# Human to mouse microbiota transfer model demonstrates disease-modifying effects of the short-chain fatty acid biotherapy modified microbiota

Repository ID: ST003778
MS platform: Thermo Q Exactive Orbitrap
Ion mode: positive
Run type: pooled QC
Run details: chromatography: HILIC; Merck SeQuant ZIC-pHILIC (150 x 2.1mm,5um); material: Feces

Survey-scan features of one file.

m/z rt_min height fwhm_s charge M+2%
103.0868 0.07 3.4e5 6 - -
234.1858 0.23 1.5e5 175 - -
235.9133 0.36 2.5e5 4 - -
340.1911 0.62 1.5e5 13 - -
103.0868 0.68 5.2e5 7 - -
128.0822 0.68 1.4e5 11 - -
233.9156 0.86 2.9e5 4 - -
235.9134 0.86 2.6e5 5 - -
340.3033 0.92 1.7e5 66 - -
103.0868 1.05 1.7e5 5 - -
343.3077 1.11 1.4e5 109 - -
122.5474 1.13 1.4e5 10 - -
331.7562 1.53 1.6e5 14 - -
233.9156 1.69 3.2e5 4 - -
103.0868 1.76 3.2e5 7 - -
340.2264 2.00 1.6e5 79 - -
340.3032 2.09 1.5e5 56 - -
103.0868 2.11 3.8e5 6 - -
128.0821 2.11 1.5e5 4 - -
233.9155 2.19 3.0e5 4 - -
150.1129 2.35 5.6e5 93 - -
103.0868 2.41 2.0e5 9 - -
233.9154 2.78 2.9e5 4 - -
235.9134 2.78 2.3e5 5 - -
103.0868 2.80 3.7e5 6 - -
119.0818 2.80 2.7e5 15 - -
103.0868 2.90 2.3e5 5 - -
128.0821 2.90 1.4e5 9 - -
261.1215 2.91 1.7e5 7 - -
219.1750 2.93 7.4e5 29 1 -
250.0517 2.93 7.2e5 4 - -
193.0955 2.93 5.6e5 7 - -
209.0694 2.93 3.3e5 4 - -
194.0855 2.94 3.1e5 8 - -
821.5280 2.94 2.9e5 6 - -
819.5146 2.96 4.4e5 7 1 -
856.5084 2.96 1.4e5 4 - -
85.1730 2.97 9.4e5 4 - -
87.9509 2.97 3.5e5 4 - -
240.1432 2.97 2.4e5 9 - -
1000.7557 2.97 2.3e5 3 - -
238.1442 2.97 1.7e5 7 - -
799.5456 2.99 1.3e6 10 - -
90.5063 2.99 3.4e5 4 - -
90.7300 2.99 2.2e5 4 - -
771.5152 3.01 1.4e6 10 1 -
1054.8047 3.01 6.1e5 6 1 -
769.4993 3.01 5.3e5 9 - -
92.9483 3.01 3.6e5 5 - -
87.3915 3.01 2.6e5 4 - -
625.5183 3.02 1.2e6 7 1 -
1028.7899 3.02 1.1e6 9 1 -
795.5154 3.02 1.0e6 8 1 -
88.2878 3.02 9.1e5 8 - -
88.1754 3.02 8.0e5 8 - -
1004.7890 3.02 7.8e5 6 1 -
1002.7735 3.02 7.6e5 6 1 -
85.2843 3.02 7.3e5 6 - -
1056.8201 3.02 7.3e5 6 - -
1058.8375 3.02 6.0e5 5 1 -
1026.7730 3.02 5.2e5 5 1 -
88.3993 3.02 4.6e5 5 - -
865.5813 3.02 3.7e5 5 - -
214.1006 3.02 3.5e5 7 - -
87.8370 3.02 3.3e5 5 - -
90.0581 3.02 2.8e5 5 - -
90.6179 3.02 2.7e5 5 - -
825.5653 3.02 2.7e5 5 - -
93.0602 3.02 2.6e5 5 - -
87.7257 3.02 2.2e5 6 - -
88.3977 3.02 2.0e5 6 - -
87.8398 3.04 1.5e6 9 - -
599.5039 3.04 1.5e6 9 - -
773.5310 3.04 1.4e6 9 1 -
85.1732 3.04 1.4e6 6 - -
808.5163 3.04 1.0e6 12 1 -
627.5334 3.04 1.0e6 13 - -
800.5482 3.04 7.3e5 9 - -
87.9513 3.04 7.0e5 5 - -
574.4888 3.04 5.7e5 7 - -
629.5501 3.04 5.4e5 9 - -
739.5295 3.04 4.9e5 5 - -
87.7274 3.04 4.8e5 6 - -
90.5064 3.04 4.3e5 4 - -
793.5151 3.04 3.4e5 5 - -
834.5276 3.05 1.3e6 10 - -
880.5913 3.05 1.2e6 10 - -
747.5170 3.05 9.9e5 8 - -
854.5759 3.05 8.0e5 10 - -
369.3524 3.05 5.7e5 6 - -
549.4895 3.05 5.3e5 4 - -
798.5332 3.07 1.2e6 11 - -
87.6160 3.07 8.7e5 9 - -
820.5960 3.07 7.1e5 6 - -
586.5403 3.07 5.9e5 8 - -
92.9492 3.07 5.4e5 5 - -
1194.8210 3.08 1.5e6 9 - -
598.5418 3.08 1.5e6 7 - -
582.5104 3.08 1.4e6 8 - -
87.7327 3.08 1.3e6 56 - -
649.6333 3.08 1.2e6 7 - -
538.5209 3.08 1.2e6 14 - -
90.2827 3.08 1.1e6 10 - -
753.5532 3.08 8.5e5 6 - -
748.5237 3.08 8.2e5 15 - -
904.5902 3.08 7.6e5 7 - -
90.3941 3.08 6.2e5 8 - -
782.5023 3.08 5.9e5 6 1 -
624.5562 3.10 1.4e6 9 - -
646.6153 3.10 1.3e6 8 - -
883.6108 3.10 1.2e6 11 - -
779.5673 3.10 1.1e6 8 - -
682.5403 3.10 7.6e5 5 - -
90.1777 3.10 5.7e5 5 - -
337.2750 3.10 5.2e5 6 - -
313.2751 3.11 1.5e6 10 - -
606.5090 3.11 8.1e5 5 - -
92.9572 3.11 8.1e5 19 - -
104.0707 3.11 7.9e5 5 - -
87.2870 3.11 7.6e5 4 - -
89.9536 3.11 6.7e5 4 - -
778.2361 3.14 9.6e5 9 - -
998.2925 3.14 9.3e5 4 - -
800.6183 3.16 1.4e6 22 - -
850.2500 3.16 1.2e6 11 - -
924.2699 3.16 1.2e6 9 - -
190.2696 3.16 1.0e6 51 - -
89.8402 3.16 9.3e5 11 - -
926.2685 3.16 8.5e5 7 - -
90.2905 3.16 7.2e5 7 - -
86.1777 3.16 6.3e5 7 - -
446.1214 3.17 1.3e6 11 - -
87.2871 3.17 1.3e6 6 - -
851.2521 3.17 1.1e6 7 - -
87.8458 3.17 8.4e5 21 - -
90.1778 3.17 7.4e5 6 - -
89.6186 3.17 6.5e5 8 - -
554.1773 3.19 1.2e6 12 - -
702.2143 3.20 1.5e6 18 - -
776.2332 3.20 1.5e6 11 1 -
90.0666 3.20 1.4e6 29 - -
703.2136 3.20 1.2e6 9 - -
797.5905 3.20 1.2e6 11 - -
86.0660 3.20 1.1e6 16 - -
89.9540 3.20 1.0e6 19 - -
87.0632 3.20 9.4e5 12 - -
86.7279 3.20 7.0e5 18 - -
92.7332 3.20 5.3e5 5 - -
724.5283 3.22 1.4e6 42 - -
798.6023 3.23 1.4e6 19 - -
87.2875 3.23 1.4e6 15 - -
839.6328 3.26 1.3e6 14 - -
817.6503 3.26 1.3e6 26 - -
755.5410 3.26 8.7e5 36 - -
86.0665 3.28 1.2e6 15 - -
184.0752 3.28 1.1e6 46 - -
214.0913 3.29 9.3e5 4 - -
90.0641 3.31 7.9e5 20 - -
685.4337 3.32 1.0e6 5 - -
783.4993 3.32 9.3e5 11 - -
708.5448 3.34 1.4e6 20 - -
89.8427 3.34 1.4e6 13 - -
628.3076 3.34 1.3e6 7 - -
190.3954 3.34 8.6e5 79 - -
620.4373 3.34 7.2e5 11 - -
753.5634 3.35 1.4e6 37 - -
815.6308 3.37 1.3e6 35 - -
623.3964 3.37 1.2e6 10 - -
664.4606 3.37 1.0e6 9 - -
92.0426 3.37 7.9e5 14 - -
696.5391 3.37 7.4e5 7 - -
640.4060 3.37 7.0e5 6 - -
649.7107 3.38 1.5e6 15 - -
760.8163 3.38 1.3e6 9 - -
87.8467 3.38 1.1e6 17 - -
601.0849 3.38 1.0e6 11 - -
626.8424 3.40 1.1e6 8 - -
641.7412 3.42 1.2e6 10 - -
392.2885 3.42 1.1e6 43 - -
197.1524 3.43 7.2e5 51 - -
728.5211 3.45 1.3e6 27 - -
654.4164 3.45 1.1e6 10 - -
619.1964 3.45 1.0e6 8 - -
611.5448 3.45 8.2e5 5 - -
722.5607 3.45 6.8e5 7 - -
692.5216 3.46 1.3e6 37 - -
650.0126 3.46 8.6e5 7 - -
640.4976 3.46 7.7e5 10 - -
676.5466 3.48 1.4e6 42 - -
658.5170 3.48 1.1e6 9 - -
759.6291 3.48 1.1e6 36 - -
304.2492 3.48 6.7e5 5 - -
532.3855 3.49 7.7e5 26 - -
627.5974 3.51 1.2e6 15 - -
636.2236 3.51 1.1e6 5 - -
86.0662 3.51 8.9e5 8 - -
696.5392 3.51 8.9e5 5 - -
90.4091 3.51 8.0e5 16 - -
90.2905 3.51 5.2e5 8 - -
702.5607 3.52 1.5e6 36 - -
